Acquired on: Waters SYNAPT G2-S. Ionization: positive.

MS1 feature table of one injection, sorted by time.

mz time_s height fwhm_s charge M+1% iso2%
821.563 564 3.3e2 6 - - -
904.692 565 1.8e3 6 1 33 -
401.238 565 1.3e3 173 - - -
758.562 565 8.6e2 6 1 52 -
550.415 565 7.8e2 24 - - -
814.576 566 4.5e3 9 1 37 15
355.285 566 2.6e3 7 1 23 -
830.544 566 2.5e3 5 1 32 -
516.426 566 2.0e3 9 1 27 -
327.253 566 1.8e3 7 - - -
544.458 566 1.6e3 10 1 31 -
644.460 566 1.6e3 8 - - -
819.610 566 1.4e3 8 1 50 -
908.790 566 1.3e3 7 - - -
458.473 566 1.1e3 5 - - -
236.168 566 1.0e3 19 - - -
818.360 566 7.4e2 7 - - -
684.578 566 7.2e2 13 - - -
488.395 566 6.8e2 13 - - -
936.822 566 6.5e2 10 1 61 -
840.587 566 6.2e2 9 - - -
706.513 566 6.0e2 14 - - -
703.553 566 5.4e2 10 - - -
313.274 566 5.4e2 9 - - -
842.584 566 4.9e2 28 - - -
719.543 566 4.7e2 6 - - -
602.428 566 4.1e2 16 - - -
747.589 566 4.0e2 10 - - -
607.389 566 3.9e2 8 - - -
791.577 566 3.9e2 16 - - -
839.663 566 3.8e2 8 - - -
479.334 566 3.4e2 16 - - -
795.598 566 3.4e2 12 - - -
712.608 566 3.2e2 9 - - -
753.515 566 3.2e2 7 - - -
481.292 567 1.2e3 8 - - -
626.485 567 9.2e2 5 - - -
689.532 567 8.9e2 12 - - -
839.288 567 8.6e2 11 - - -
639.488 567 5.9e2 18 - - -
784.583 567 5.7e2 8 - - -
737.558 567 5.7e2 23 1 51 -
594.374 567 5.2e2 9 - - -
817.630 567 4.8e2 10 - - -
668.619 567 4.0e2 35 - - -
664.507 567 4.0e2 9 - - -
368.426 567 4.0e2 29 - - -
754.524 567 3.6e2 8 - - -
523.360 568 1.1e3 5 - - -
862.644 568 1.0e3 3 - - -
350.254 568 1.0e3 60 - - -
750.606 568 8.6e2 9 1 51 -
483.368 568 8.2e2 5 - - -
522.384 568 6.7e2 38 - - -
812.576 568 5.9e2 13 - - -
717.508 568 5.3e2 11 - - -
579.330 568 5.1e2 21 - - -
762.568 568 4.9e2 12 - - -
402.242 568 4.1e2 11 - - -
724.611 568 3.8e2 10 - - -
820.563 568 3.8e2 53 - - -
551.346 568 3.8e2 17 - - -
635.492 568 3.7e2 12 - - -
595.371 568 3.6e2 9 - - -
189.114 568 3.6e2 26 - - -
789.594 568 3.3e2 20 - - -
283.263 569 2.2e3 5 - - -
818.613 569 2.2e3 14 - - -
465.320 569 1.2e3 9 - - -
395.206 569 1.1e3 35 1 23 -
357.212 569 9.5e2 131 - - -
768.543 569 8.7e2 4 - - -
240.233 569 6.7e2 38 - - -
914.750 569 6.2e2 22 - - -
941.779 569 5.4e2 50 1 71 -
680.495 569 5.4e2 7 - - -
494.350 569 4.7e2 26 - - -
512.380 569 4.5e2 13 - - -
746.596 569 4.5e2 15 - - -
564.359 569 4.0e2 17 - - -
455.336 569 3.8e2 5 - - -
733.595 569 3.8e2 7 - - -
952.734 569 3.5e2 13 - - -
567.388 569 3.5e2 21 - - -
776.624 570 2.3e3 11 1 43 -
774.594 570 2.1e3 4 1 25 -
705.497 570 8.6e2 8 1 52 -
531.365 570 5.6e2 10 - - -
425.326 570 5.5e2 18 - - -
577.428 570 5.3e2 7 - - -
781.580 570 5.2e2 23 - - -
745.540 570 5.0e2 34 - - -
734.539 570 4.8e2 6 - - -
730.566 571 2.8e3 4 1 24 -
683.516 571 6.8e2 25 - - -
724.516 571 6.5e2 5 - - -
758.573 571 5.9e2 11 - - -
258.281 571 5.7e2 11 - - -
638.396 571 4.0e2 62 - - -
746.550 571 4.0e2 13 - - -
686.541 573 2.7e3 4 1 37 -
284.295 573 2.0e3 6 1 25 -
539.380 573 1.1e3 7 1 26 -
533.311 573 9.2e2 57 - - -
782.585 573 6.7e2 10 - - -
732.599 573 5.6e2 29 - - -
864.684 573 5.5e2 12 - - -
428.373 573 4.8e2 19 - - -
790.585 573 4.6e2 21 - - -
715.546 573 3.7e2 19 - - -
490.213 573 3.2e2 23 - - -
642.515 574 3.6e3 5 1 44 -
777.544 574 1.2e3 4 - - -
577.371 574 5.0e2 5 - - -
695.592 574 3.3e2 9 - - -
554.463 575 4.9e3 4 1 42 -
733.518 575 3.6e3 4 - - -
598.489 575 3.6e3 5 1 37 -
732.591 575 6.8e2 15 - - -
301.075 575 5.9e2 45 - - -
310.310 575 4.1e2 7 - - -
150.113 575 3.8e2 73 - - -
510.436 576 4.4e3 4 1 27 -
449.383 576 2.2e3 3 - - -
466.410 576 2.1e3 3 1 25 -
493.409 576 1.5e3 6 - - -
962.735 576 1.3e3 5 1 39 -
385.235 576 1.2e3 11 - - -
401.210 576 8.1e2 12 - - -
490.383 576 5.4e2 5 - - -
703.492 576 5.1e2 18 - - -
746.576 576 3.4e2 6 - - -
667.478 577 5.5e3 3 2 78 -
689.491 577 4.7e3 4 1 32 -
405.357 577 3.6e3 4 - - -
383.315 577 1.0e3 4 - - -
705.506 577 9.1e2 34 - - -
339.288 577 7.9e2 5 - - -
481.872 577 6.4e2 5 - - -
399.288 577 5.2e2 5 - - -
774.540 577 4.8e2 16 - - -
758.565 577 4.3e2 23 - - -
391.342 577 3.6e2 9 - - -
643.442 577 3.4e2 13 - - -
664.513 577 3.3e2 21 - - -
814.583 578 1.3e3 11 - - -
577.336 578 7.1e2 56 - - -
826.629 578 5.9e2 13 - - -
654.603 578 5.3e2 10 - - -
583.402 578 4.6e2 6 - - -
507.328 578 4.5e2 23 - - -
675.511 578 4.0e2 10 - - -
838.632 578 3.8e2 7 - - -
785.611 578 3.6e2 6 - - -
612.646 578 3.6e2 8 - - -
754.531 578 3.4e2 17 - - -
690.533 578 3.4e2 38 - - -
759.560 578 3.4e2 21 - - -
738.571 579 6.4e2 10 - - -
593.418 579 6.1e2 28 - - -
619.362 579 4.6e2 7 - - -
839.296 579 4.4e2 6 - - -
639.422 579 4.3e2 4 - - -
672.532 579 3.6e2 11 - - -
674.479 580 6.5e2 7 - - -
738.563 580 5.4e2 19 - - -
694.518 580 4.6e2 11 - - -
485.302 580 3.8e2 13 - - -
557.412 581 4.4e3 4 1 33 -
379.194 581 4.9e2 61 - - -
931.724 581 4.6e2 36 - - -
393.301 581 4.6e2 16 - - -
815.566 581 4.6e2 12 - - -
817.597 581 3.7e2 10 - - -
733.579 581 3.3e2 9 - - -
423.323 582 1.6e3 7 - - -
493.349 582 1.3e3 9 1 28 -
383.332 582 9.5e2 7 - - -
566.389 582 7.5e2 11 - - -
929.733 582 6.1e2 9 - - -
583.405 582 5.6e2 25 - - -
691.500 582 5.2e2 18 - - -
737.550 582 5.0e2 16 - - -
759.584 582 4.2e2 8 - - -
335.125 582 4.1e2 21 - - -
511.358 582 3.7e2 12 - - -
484.256 582 3.6e2 8 - - -
661.502 582 3.5e2 18 - - -
776.579 582 3.5e2 8 - - -
727.514 582 3.4e2 16 - - -
513.386 584 5.1e3 5 - - -
509.324 584 1.5e3 16 - - -
693.526 584 6.2e2 11 - - -
439.295 584 5.8e2 11 - - -
777.540 584 5.7e2 10 - - -
689.537 584 5.1e2 11 - - -
607.359 584 4.6e2 8 - - -
746.594 584 4.4e2 11 - - -
871.653 584 3.7e2 33 - - -
592.129 584 3.5e2 15 - - -
